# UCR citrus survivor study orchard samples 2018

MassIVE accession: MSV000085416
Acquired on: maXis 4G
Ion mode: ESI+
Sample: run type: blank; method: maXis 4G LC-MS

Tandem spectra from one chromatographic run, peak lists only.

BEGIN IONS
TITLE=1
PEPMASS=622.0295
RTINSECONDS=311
622.0270 999
506.1457 146
393.9676 136
297.0521 116
395.1078 111
540.0153 85
556.1286 83
135.0061 80
228.9086 77
231.1021 74
401.0988 74
477.9956 74
271.0806 72
393.1288 71
297.1027 69
315.1049 69
369.1059 69
366.1180 67
165.9450 66
512.1054 64
203.1791 63
356.1187 63
END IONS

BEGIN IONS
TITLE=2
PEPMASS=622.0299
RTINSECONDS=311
622.0267 999
506.1469 183
290.0879 143
386.0990 125
296.2569 118
161.0190 114
267.9411 112
387.0443 102
305.0332 100
248.9042 96
363.1928 94
279.0555 91
113.0549 87
542.0053 87
571.7114 83
373.0865 82
380.1142 82
395.0731 78
560.0438 76
394.1524 74
143.0681 72
393.1341 72
END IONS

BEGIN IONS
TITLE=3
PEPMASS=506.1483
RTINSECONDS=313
281.0784 999
251.0688 378
259.0952 208
299.0925 147
282.0847 53
401.1119 43
269.0751 36
189.0533 35
229.0896 33
229.0467 28
303.0534 25
205.0467 24
260.0914 24
492.9972 24
280.1314 22
265.0872 22
181.0866 21
300.1011 21
214.0592 21
266.0896 21
END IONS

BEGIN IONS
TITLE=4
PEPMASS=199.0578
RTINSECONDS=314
158.0287 999
197.0572 778
167.0378 480
130.0174 384
115.0587 375
141.0935 355
146.0309 346
161.0170 336
176.0380 327
152.0658 317
174.9888 317
133.9704 307
171.0426 307
181.1232 269
132.0131 259
175.0096 250
140.9563 230
176.0211 211
157.9964 202
188.9761 192
172.0365 125
END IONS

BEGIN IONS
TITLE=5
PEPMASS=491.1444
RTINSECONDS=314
265.0876 999
267.1028 517
259.0991 514
229.0857 456
260.1025 390
281.0799 310
251.0688 262
230.0937 217
230.2492 211
266.0890 188
401.3021 185
243.1038 182
285.1109 182
386.1014 163
378.1445 160
257.0679 153
133.0669 150
380.1145 150
158.9632 144
236.0341 140
272.0650 140
272.2291 137
END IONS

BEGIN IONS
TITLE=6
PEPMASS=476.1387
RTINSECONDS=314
251.0699 999
229.0860 181
269.0775 179
252.0707 87
230.0907 60
245.1187 59
380.1143 46
371.1076 46
292.0985 44
325.0498 39
190.0596 30
213.1878 30
246.1202 30
86.0967 29
265.0554 29
201.0509 28
159.0359 27
257.0535 27
242.0233 26
271.0011 26
426.9876 26
81.0703 25
END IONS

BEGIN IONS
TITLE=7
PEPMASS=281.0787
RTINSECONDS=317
281.0811 999
95.0877 136
229.0815 80
97.1026 78
212.0015 75
258.0796 71
111.0866 68
85.1028 64
201.0555 59
272.0699 58
235.0750 56
259.0683 56
204.0338 55
263.0762 55
84.9934 52
258.0600 52
155.0861 50
268.0906 49
165.0895 46
220.1327 44
247.0248 40
260.0067 38
END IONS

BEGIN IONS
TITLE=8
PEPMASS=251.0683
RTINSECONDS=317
251.0686 999
208.9821 72
135.0748 65
196.0611 57
149.0150 54
175.1129 54
249.1084 54
128.0474 52
240.9402 51
190.0924 45
238.9198 34
125.0202 32
207.1188 32
END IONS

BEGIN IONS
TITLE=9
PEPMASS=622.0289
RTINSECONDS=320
622.0356 999
540.0034 144
558.0224 128
386.1188 124
365.1135 108
244.9227 106
177.0565 102
299.2167 100
416.1169 93
387.1188 85
204.9679 83
229.0852 81
312.2238 81
313.1421 81
459.0782 81
263.0825 79
243.0954 75
370.0473 75
393.2827 75
401.1254 75
97.0037 73
361.0953 73
END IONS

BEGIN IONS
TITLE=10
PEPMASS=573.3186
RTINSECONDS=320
349.1433 999
345.2391 844
243.1771 372
125.0591 176
379.0706 126
81.0300 117
349.0477 104
346.2387 90
343.0441 85
179.1104 82
282.0863 82
303.0077 82
339.0430 81
343.2233 78
250.9431 66
349.0899 66
467.1703 65
242.9217 62
315.0528 62
350.1449 62
247.1857 61
297.0441 59
END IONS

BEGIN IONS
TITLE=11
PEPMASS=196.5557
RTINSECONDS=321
161.0360 999
170.0421 985
179.0459 443
143.0271 433
134.0211 333
193.0580 304
173.0458 268
152.0303 241
182.0502 176
171.0807 141
175.0536 123
150.0719 120
164.0444 112
176.0438 106
152.9861 96
156.1229 96
191.0615 92
147.0381 90
170.0996 86
120.0245 84
165.0886 80
106.0243 74
END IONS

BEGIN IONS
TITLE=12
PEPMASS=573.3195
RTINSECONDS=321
349.1396 999
345.2409 762
346.2411 310
243.1765 304
125.0575 122
350.1447 100
361.0618 99
327.1694 84
81.0276 82
244.1740 79
183.1037 78
349.0990 72
132.9864 70
203.1816 59
379.0679 54
319.0699 49
380.0843 49
188.0390 47
553.0211 45
251.0735 44
289.1236 44
305.0830 42
END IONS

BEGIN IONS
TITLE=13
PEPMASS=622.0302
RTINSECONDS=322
622.0312 999
376.1630 160
245.9338 109
540.0092 104
287.9459 97
379.0309 82
474.6653 81
243.0769 77
365.1152 76
395.1276 76
225.0310 72
363.1614 72
438.8918 71
188.9194 69
506.1442 69
285.0807 67
299.1391 67
475.9919 67
356.1194 66
520.1445 66
600.6024 66
247.0580 64
END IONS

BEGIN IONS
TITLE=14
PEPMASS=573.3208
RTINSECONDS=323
349.1441 999
345.2424 705
243.1737 343
81.0309 296
125.0562 282
346.2458 141
350.1505 136
379.0764 106
239.0744 97
361.0625 91
251.0678 78
269.0773 68
345.2078 62
313.0825 59
244.1824 58
571.3063 58
313.0318 57
423.0725 57
266.9151 56
353.0612 56
181.0842 54
181.1207 54
END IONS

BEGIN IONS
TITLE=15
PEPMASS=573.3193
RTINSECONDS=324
345.2409 999
349.1434 894
243.1710 343
346.2447 225
125.0548 154
331.0438 131
183.1031 122
350.1431 106
147.1153 103
327.1567 96
81.0299 93
379.0713 85
203.1819 82
251.0664 79
380.0788 76
349.0609 75
244.1733 74
346.1400 69
428.1628 65
201.0602 64
318.1079 61
370.1165 57
END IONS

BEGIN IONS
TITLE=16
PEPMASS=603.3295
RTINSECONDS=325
349.1417 999
345.2413 733
243.1717 192
125.0578 171
281.0764 159
346.2420 103
81.0305 85
491.1478 82
347.2487 81
244.1709 72
327.1695 42
350.1577 41
349.0319 36
242.9270 32
213.7997 32
381.1191 32
290.0778 30
155.0039 29
419.1726 29
126.0629 29
304.9194 27
288.0805 27
END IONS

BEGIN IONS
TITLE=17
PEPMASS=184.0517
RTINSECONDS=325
161.0373 999
179.0443 763
152.0297 587
170.0402 432
113.9623 306
140.0806 291
141.9569 271
160.0418 246
77.0053 226
110.1002 226
143.0237 221
161.2041 211
177.9608 211
106.0221 196
182.0511 191
133.0450 186
167.0490 186
123.0839 181
141.0212 181
151.0341 176
115.0535 171
163.0310 161
END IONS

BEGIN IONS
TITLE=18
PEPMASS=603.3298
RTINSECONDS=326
349.1427 999
345.2404 647
243.1733 206
346.2433 181
281.0796 151
350.1451 117
125.0562 109
81.0298 50
299.0935 45
244.1759 42
327.1591 42
315.0527 41
82.0351 37
379.0711 35
285.1174 35
386.1155 33
297.0430 32
107.0849 30
331.0605 30
280.1259 28
229.0786 28
282.0796 28
END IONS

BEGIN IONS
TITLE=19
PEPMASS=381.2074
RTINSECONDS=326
313.1438 999
257.0776 303
314.1450 138
381.2067 114
275.0774 111
371.1047 103
266.0667 93
372.9282 74
248.0712 72
238.9310 61
237.0286 60
282.0779 60
222.1915 58
341.1086 58
363.1154 57
371.3291 57
186.0333 56
259.0870 54
345.1613 53
372.1050 53
150.9940 50
325.1010 49
END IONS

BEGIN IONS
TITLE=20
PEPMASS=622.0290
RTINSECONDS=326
622.0277 999
361.2390 226
281.0768 146
401.1096 135
290.9230 129
248.9138 124
327.1311 111
416.1627 106
193.9997 102
215.0675 102
477.9978 100
336.2007 95
365.1110 95
410.1346 93
455.9901 93
147.1184 91
263.0551 91
502.0816 91
278.0692 89
295.1236 89
295.1508 89
174.0281 86
END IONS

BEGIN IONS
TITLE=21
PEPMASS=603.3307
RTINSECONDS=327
349.1414 999
345.2416 623
243.1727 310
346.2452 222
350.1497 181
125.0574 167
81.0313 156
281.0787 105
107.0863 45
183.1031 42
347.2501 38
121.1025 36
327.1530 35
280.1357 33
247.7932 33
349.8775 28
538.1098 28
151.1504 27
203.1870 27
265.7835 27
369.0524 26
303.0566 25
END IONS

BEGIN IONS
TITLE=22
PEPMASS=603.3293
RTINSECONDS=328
349.1397 999
345.2425 682
243.1720 321
125.0570 208
81.0318 183
346.2427 155
350.1435 141
281.0807 79
343.2276 62
386.1109 46
163.1498 42
327.1531 42
282.0770 40
244.1747 40
261.1863 39
491.6518 38
183.1001 35
244.1492 32
259.0962 30
347.2664 30
299.0949 28
165.0512 27
END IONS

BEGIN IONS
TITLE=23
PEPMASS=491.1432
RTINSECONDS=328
265.0841 999
259.0930 252
260.0988 178
251.0741 175
245.1156 120
267.1019 104
269.0882 97
261.0999 94
187.0300 91
386.1072 91
236.9647 80
207.0600 73
335.1201 64
275.0744 62
281.0876 61
230.0499 57
231.1043 57
262.1857 57
456.5145 57
267.0310 56
263.1249 54
266.1006 54
END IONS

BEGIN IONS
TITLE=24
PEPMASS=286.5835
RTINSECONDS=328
229.0857 999
275.0724 540
257.0639 344
177.0454 301
248.0712 263
227.0745 258
211.0751 244
177.9846 205
215.1642 177
252.2311 177
133.1034 172
152.0301 167
266.0677 167
273.0686 163
173.9822 158
249.0567 158
267.1990 153
224.0876 143
191.1034 139
206.1522 139
189.0493 129
115.9003 120
END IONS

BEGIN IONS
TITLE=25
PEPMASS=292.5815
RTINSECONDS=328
251.0680 999
229.0888 134
290.0752 107
269.0788 92
272.1247 66
244.0605 61
243.0699 58
123.0826 56
152.0310 56
246.8988 56
273.0797 56
285.0431 56
144.0604 53
252.0680 53
257.0753 53
219.0231 48
226.0429 48
259.0722 46
113.9854 44
250.0259 41
255.1740 41
279.0879 41
END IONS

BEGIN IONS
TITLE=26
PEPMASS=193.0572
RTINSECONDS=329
161.0357 999
170.0397 857
179.0447 537
157.0708 351
83.0466 302
116.0182 259
152.0621 259
173.0472 240
133.9371 234
152.0280 234
167.9567 210
155.0617 197
169.0623 197
123.0404 179
128.0638 173
135.0366 173
183.0262 173
134.0412 99
END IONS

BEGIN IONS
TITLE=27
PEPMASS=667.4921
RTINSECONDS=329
345.2415 999
349.1436 602
243.1698 177
346.2484 159
125.0570 125
350.1498 86
361.0529 76
343.2127 75
330.1268 71
283.0784 68
211.0692 62
551.1181 57
321.0992 55
521.1547 55
441.1551 54
81.0238 52
401.1057 52
143.0556 50
126.0603 49
297.1060 49
411.0989 49
242.0848 48
END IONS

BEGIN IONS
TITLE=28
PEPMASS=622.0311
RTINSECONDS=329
622.0273 999
411.1313 160
401.1160 158
141.0246 141
406.1502 122
310.1606 116
368.0791 114
155.0842 105
506.1436 105
243.0683 101
333.9443 101
296.0779 99
352.9527 97
478.4091 97
244.1763 89
242.9517 86
251.0341 84
263.0555 84
357.0389 84
128.9507 82
229.9308 80
363.2213 80
END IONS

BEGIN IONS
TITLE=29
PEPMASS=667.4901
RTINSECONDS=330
345.2423 999
349.1428 680
346.2442 305
243.1719 168
125.0625 144
81.0297 134
350.1402 100
141.0223 95
544.7149 85
409.2304 76
263.1196 71
367.0062 71
221.1115 70
80.9516 68
115.0589 65
504.9346 65
638.0225 63
317.0226 61
133.1026 60
324.1506 60
349.0235 60
461.8852 58
END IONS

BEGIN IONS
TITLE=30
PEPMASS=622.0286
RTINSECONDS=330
622.0342 999
386.1082 268
401.1169 242
361.2284 232
413.9672 175
237.1136 165
610.8054 149
296.1433 139
347.1053 118
288.0841 116
225.9380 113
351.0228 113
285.0378 111
146.9748 108
243.0863 108
288.9318 108
420.8947 108
506.6583 108
226.9506 106
229.0468 106
436.0247 103
369.0419 100
END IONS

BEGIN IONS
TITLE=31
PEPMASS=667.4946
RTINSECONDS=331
349.1422 999
345.2386 728
125.0587 295
81.0311 244
243.1710 244
346.2505 231
441.1406 218
460.9057 191
402.1198 144
467.9834 144
257.0850 130
257.3156 117
229.0806 114
402.0537 114
146.1056 112
380.8142 112
163.1554 109
200.0339 109
308.0542 106
328.9995 104
486.9302 104
221.1830 101
END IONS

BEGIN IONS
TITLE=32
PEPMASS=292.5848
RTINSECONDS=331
251.0693 999
269.0770 210
252.0735 203
264.0787 63
180.0608 54
253.0689 54
127.1050 53
117.0629 52
167.0337 50
251.0325 46
165.0749 44
290.0658 44
209.0368 40
251.0003 39
132.0556 38
257.0608 38
257.9567 37
216.0639 36
186.0598 35
224.9518 35
259.0196 35
287.0164 35
END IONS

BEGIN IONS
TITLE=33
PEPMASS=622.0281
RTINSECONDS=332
622.0308 999
540.0214 146
401.1079 135
475.9919 108
237.0079 97
378.0709 89
274.0891 82
189.9628 80
211.9591 80
171.0877 77
297.0484 77
345.1778 77
107.0874 75
461.2000 75
299.0177 73
365.1085 73
302.1621 71
303.9973 71
369.2004 69
272.0045 67
297.2361 66
399.3097 66
END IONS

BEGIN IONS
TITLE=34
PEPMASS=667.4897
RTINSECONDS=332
345.2469 999
349.1401 704
346.2427 189
125.0558 150
243.1755 146
229.0856 140
310.1355 108
333.7331 108
350.1522 102
286.0010 100
244.9812 96
135.0006 94
183.0971 94
417.1125 94
319.9271 88
256.9936 80
374.6684 80
430.8626 80
441.1398 78
455.3278 78
500.9874 78
260.9993 76
END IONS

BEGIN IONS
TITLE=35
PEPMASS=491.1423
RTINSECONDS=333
265.0844 999
260.0983 301
386.1116 246
259.0998 200
266.0839 185
267.1009 151
90.9782 100
272.0729 97
251.0763 94
252.1096 78
261.0794 78
259.0620 75
261.1169 72
384.1121 67
431.7143 67
137.0047 66
177.0936 66
345.1393 66
216.0768 64
404.9621 64
463.1971 64
362.1254 60
END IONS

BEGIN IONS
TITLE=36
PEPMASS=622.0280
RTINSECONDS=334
622.0285 999
386.1070 122
401.1238 108
296.0824 93
531.1790 76
556.0245 73
189.0160 71
392.1248 70
234.9845 67
471.1006 67
436.5330 65
297.0470 62
206.9350 60
397.0188 60
307.0342 59
540.0030 59
500.1100 57
149.0175 55
558.0046 55
206.9674 54
211.0900 54
397.1161 54
END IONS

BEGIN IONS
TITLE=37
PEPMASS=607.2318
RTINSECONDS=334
349.1422 999
350.1482 200
346.2411 115
281.0779 86
345.2426 82
244.1747 63
243.1715 58
351.1480 38
81.0320 36
491.1487 36
492.1414 23
125.0566 21
END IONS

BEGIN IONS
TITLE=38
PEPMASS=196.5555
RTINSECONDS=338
170.0397 999
161.0350 930
143.0240 569
152.0319 517
193.0564 323
179.0496 244
173.0477 172
184.0397 168
182.0512 151
115.9556 99
154.1153 97
182.1314 97
121.0671 95
123.0275 89
150.0193 85
133.0385 83
113.0367 79
177.0595 79
155.0888 75
182.0304 69
156.0891 67
161.1843 67
END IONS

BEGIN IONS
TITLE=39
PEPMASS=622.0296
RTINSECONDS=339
622.0294 999
253.0278 150
379.9918 117
181.9601 101
540.0291 95
269.9415 93
321.0242 93
436.8597 93
365.1125 91
187.0393 89
295.0298 89
385.0945 87
401.2487 87
478.0070 86
506.6546 84
293.0587 82
296.2644 82
361.2269 82
296.1572 80
410.9662 76
300.9166 72
402.1090 72
END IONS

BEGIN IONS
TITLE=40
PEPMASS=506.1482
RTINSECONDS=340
281.0798 999
251.0683 510
259.0977 183
299.0911 141
282.0835 76
229.0866 69
205.0461 51
251.0389 49
265.0828 46
337.0530 41
401.1246 40
463.0341 32
271.0875 29
249.1123 29
184.0868 28
261.1298 27
161.0180 27
393.1152 27
482.8387 26
299.1249 26
321.1069 26
300.0914 24
END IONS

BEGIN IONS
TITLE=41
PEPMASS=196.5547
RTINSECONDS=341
170.0413 999
161.0370 489
193.0612 402
179.0473 246
182.0516 210
184.0540 196
152.0301 192
143.0249 191
191.0611 130
134.0195 94
167.0368 58
146.9719 50
162.0192 50
166.0355 47
169.0664 47
147.0424 46
155.8597 46
157.0327 46
175.0471 43
109.9977 41
133.0420 41
123.0434 40
END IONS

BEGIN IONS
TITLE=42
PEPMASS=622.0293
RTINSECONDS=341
622.0251 999
401.1184 223
287.9466 105
386.1042 99
403.1166 95
281.0842 94
391.0908 94
506.1511 94
470.0573 88
478.7760 86
479.9981 86
602.0298 84
195.0346 80
273.9474 79
369.1215 79
268.9274 75
395.1235 75
361.2068 73
187.0331 71
402.0909 69
203.9676 67
247.9416 67
END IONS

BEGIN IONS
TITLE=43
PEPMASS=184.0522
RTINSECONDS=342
161.0370 999
152.0311 548
182.0539 521
159.9761 438
179.0430 412
173.0477 311
160.0474 307
168.0603 298
118.9395 289
141.9613 285
113.9625 276
114.9616 210
178.0557 210
178.9565 193
143.0270 188
123.0820 162
153.0112 162
101.9468 158
120.0231 153
158.2013 153
125.9853 140
131.9736 140
END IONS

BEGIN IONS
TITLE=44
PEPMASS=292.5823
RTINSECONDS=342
251.0681 999
269.0776 218
252.0773 177
281.0758 62
290.0808 62
257.0453 50
188.1026 47
258.0741 46
183.0837 45
259.0991 44
133.0677 43
90.9800 42
273.0607 41
291.0684 41
151.0965 35
255.1199 35
108.0517 34
189.0381 34
277.1836 34
284.0137 34
167.0459 33
213.0633 32
END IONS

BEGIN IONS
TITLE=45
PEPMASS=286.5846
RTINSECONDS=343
275.0731 999
229.0841 422
213.0575 351
257.0700 348
230.0890 215
267.2006 166
97.0670 163
239.0462 159
219.8665 152
183.0813 133
193.0396 133
114.0104 130
213.2127 130
197.1343 126
274.0852 126
177.0316 122
123.0381 118
154.0752 118
82.0754 104
197.0831 100
123.0792 96
131.0499 85
END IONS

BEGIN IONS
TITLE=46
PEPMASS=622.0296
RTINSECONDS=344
622.0312 999
401.1139 258
545.1152 131
403.1113 127
327.1603 124
421.2165 120
539.9923 118
135.9473 115
172.9821 106
226.9491 104
365.1236 104
410.1125 97
229.9243 95
405.0878 95
247.9675 93
476.9654 93
457.9668 90
508.3286 90
461.9880 88
243.1771 86
269.8603 86
362.2050 86
END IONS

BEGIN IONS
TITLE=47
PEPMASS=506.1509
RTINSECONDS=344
281.0813 999
251.0676 549
259.0975 244
299.0923 124
229.0844 105
401.1141 69
265.0847 63
243.1112 51
195.0879 47
287.0757 46
282.0844 45
403.1269 45
441.1416 45
214.0624 44
263.9971 39
252.1135 36
177.0615 34
183.0456 34
214.9530 34
264.0798 33
249.0144 32
379.1214 32
END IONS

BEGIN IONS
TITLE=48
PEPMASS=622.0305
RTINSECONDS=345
622.0331 999
259.0929 142
507.1692 138
365.1918 134
293.1387 125
295.1198 119
558.0324 119
366.1133 113
401.0983 108
220.9269 106
286.0484 106
289.9464 102
249.9899 94
281.0750 91
349.0742 91
393.2913 91
462.1747 91
350.9639 89
394.3058 87
331.7453 85
410.1296 85
327.1550 83
END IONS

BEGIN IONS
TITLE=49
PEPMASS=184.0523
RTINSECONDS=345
170.0405 999
159.9687 986
182.0515 973
152.0295 734
143.0262 695
89.9622 483
97.9647 437
113.9649 423
134.0220 417
151.0441 370
172.0224 370
161.0342 364
177.1726 298
163.9541 291
175.8458 291
96.9412 278
129.0710 265
142.0295 265
115.0400 258
143.9652 232
128.9482 225
141.9557 225
END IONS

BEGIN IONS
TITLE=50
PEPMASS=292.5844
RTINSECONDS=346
251.0700 999
229.0900 178
252.0755 143
270.0813 130
269.0848 122
285.0395 83
276.0756 51
263.0665 45
112.9919 43
280.0512 43
244.0426 42
196.9984 40
133.0838 39
163.0758 39
202.9083 39
282.0882 38
129.0698 37
189.0597 37
207.0048 37
269.0078 35
250.0770 34
227.0716 31
END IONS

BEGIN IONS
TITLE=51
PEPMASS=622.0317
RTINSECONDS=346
622.0300 999
259.0978 156
365.1421 154
274.9345 127
361.2137 115
361.2436 113
274.2950 109
401.1118 105
526.8039 105
297.1317 95
290.0729 91
372.1125 89
477.9844 89
101.0524 87
496.1436 87
213.0953 83
299.1187 83
295.0221 81
410.2328 81
478.9988 81
364.1027 79
392.1020 79
END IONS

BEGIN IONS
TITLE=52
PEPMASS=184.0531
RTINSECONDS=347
170.0406 999
182.0507 615
179.0461 572
141.9591 558
164.0418 413
161.0372 375
159.9675 347
113.9657 305
175.9934 220
143.0272 216
152.0323 192
155.0733 183
154.9922 178
134.0172 164
150.0331 164
178.0545 164
161.1598 160
90.9448 155
124.0344 155
125.0347 155
89.9635 150
114.9478 150
END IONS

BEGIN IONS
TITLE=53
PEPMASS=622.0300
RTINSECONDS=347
622.0305 999
386.1075 164
394.3089 153
332.9421 112
361.2271 109
272.0658 105
369.0979 103
373.9661 94
460.1730 92
179.1044 90
330.0809 90
177.0454 88
379.2483 88
378.1161 86
392.1376 86
512.8820 86
491.1432 85
506.1501 85
381.0347 77
259.0981 75
331.9743 75
290.9290 74
END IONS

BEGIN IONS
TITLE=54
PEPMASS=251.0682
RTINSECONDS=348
251.0695 999
149.0598 128
222.7606 109
195.0625 92
137.0554 86
112.9934 84
157.1044 71
229.0433 71
150.0091 65
200.9941 63
201.0551 55
174.1000 52
163.0692 50
159.0263 48
168.9816 46
238.7938 44
END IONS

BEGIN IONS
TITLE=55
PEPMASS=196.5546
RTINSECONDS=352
170.0418 999
161.0358 970
193.0581 538
143.0251 483
152.0309 481
179.0468 334
134.0204 282
182.0513 190
101.0189 125
185.0537 112
136.0478 101
97.9927 100
173.0369 100
182.0813 94
155.0823 83
172.0341 83
129.0299 79
115.0326 74
183.0780 72
128.0654 70
137.0342 70
139.0261 70
END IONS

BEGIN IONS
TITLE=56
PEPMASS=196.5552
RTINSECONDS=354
170.0411 999
161.0361 601
152.0300 479
143.0241 198
182.0482 185
134.0220 174
167.0782 165
155.0856 154
128.0593 128
170.0687 117
186.9195 91
111.0151 83
179.0487 83
179.1024 78
193.0553 68
101.0116 65
145.0190 65
158.9347 65
165.0209 63
181.0441 63
171.0402 61
111.1185 59
END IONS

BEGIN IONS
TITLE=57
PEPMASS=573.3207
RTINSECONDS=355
349.1409 999
345.2417 539
243.1744 312
350.1436 206
81.0301 199
346.2430 196
125.0583 136
361.0989 82
183.1011 76
571.2816 72
379.0771 71
81.0663 67
396.1298 66
361.0649 64
343.0473 63
285.0468 55
362.1230 52
303.0519 50
207.1615 49
531.2838 48
421.1452 47
549.0991 47
END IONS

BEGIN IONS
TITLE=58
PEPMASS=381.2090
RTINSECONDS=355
313.1428 999
257.0806 371
215.0378 307
258.0790 300
314.1492 233
275.0768 219
217.0494 180
175.0397 176
381.2064 162
120.9801 159
248.0624 155
379.6806 155
363.1255 148
174.0657 145
303.1752 145
323.1418 141
271.0163 138
269.0046 131
324.8810 131
123.0575 127
259.0935 127
313.1801 127
END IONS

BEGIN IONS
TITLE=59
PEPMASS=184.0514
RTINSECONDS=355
182.0514 999
134.0211 463
97.9698 361
161.0366 350
141.9575 342
152.0316 327
179.0465 257
170.0446 167
168.0423 163
77.0155 155
164.0372 152
142.9785 144
119.9611 136
123.0832 132
128.9494 124
139.9985 124
149.1370 124
143.0277 120
84.9551 113
90.9382 113
162.0061 113
173.0471 113
END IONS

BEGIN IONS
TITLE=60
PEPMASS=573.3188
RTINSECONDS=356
349.1425 999
345.2399 593
243.1767 196
125.0572 163
81.0305 152
350.1461 125
379.0673 123
249.1764 97
346.2420 77
361.0760 69
327.1577 62
163.1448 60
251.0638 55
303.0550 53
120.0915 52
203.1779 48
306.0772 48
230.0869 47
447.9821 45
196.9063 44
175.0377 43
251.1288 43
END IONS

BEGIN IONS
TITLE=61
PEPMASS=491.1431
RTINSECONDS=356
265.0814 999
260.1010 496
386.1148 444
259.0951 393
243.1020 381
265.0456 322
267.0966 303
371.1073 287
249.1812 283
231.0998 256
230.0900 224
380.1226 216
269.0886 208
235.1683 177
451.1298 173
164.9605 169
272.9575 169
291.0492 169
329.0743 165
395.1233 165
123.0835 161
248.0607 161
END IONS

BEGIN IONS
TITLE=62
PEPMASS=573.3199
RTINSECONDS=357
349.1432 999
345.2387 593
243.1712 522
125.0584 240
346.2432 142
350.1412 133
361.0665 133
379.0857 124
81.0307 118
379.0684 113
183.0977 108
336.0612 106
249.1910 89
312.1748 86
81.0688 83
301.0794 81
410.1161 80
251.1351 78
331.0559 76
93.0705 73
126.0613 73
216.0208 73
END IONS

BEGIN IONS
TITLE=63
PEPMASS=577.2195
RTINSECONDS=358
349.1422 999
350.1413 241
321.1470 161
345.2420 140
346.2519 74
81.0335 72
244.1697 60
251.0751 54
213.0607 53
324.1432 53
281.0762 50
367.0101 49
170.8570 47
449.8911 46
97.0675 44
109.0991 43
243.1478 43
267.0917 43
347.0866 43
348.0649 43
350.9801 43
88.1100 42
END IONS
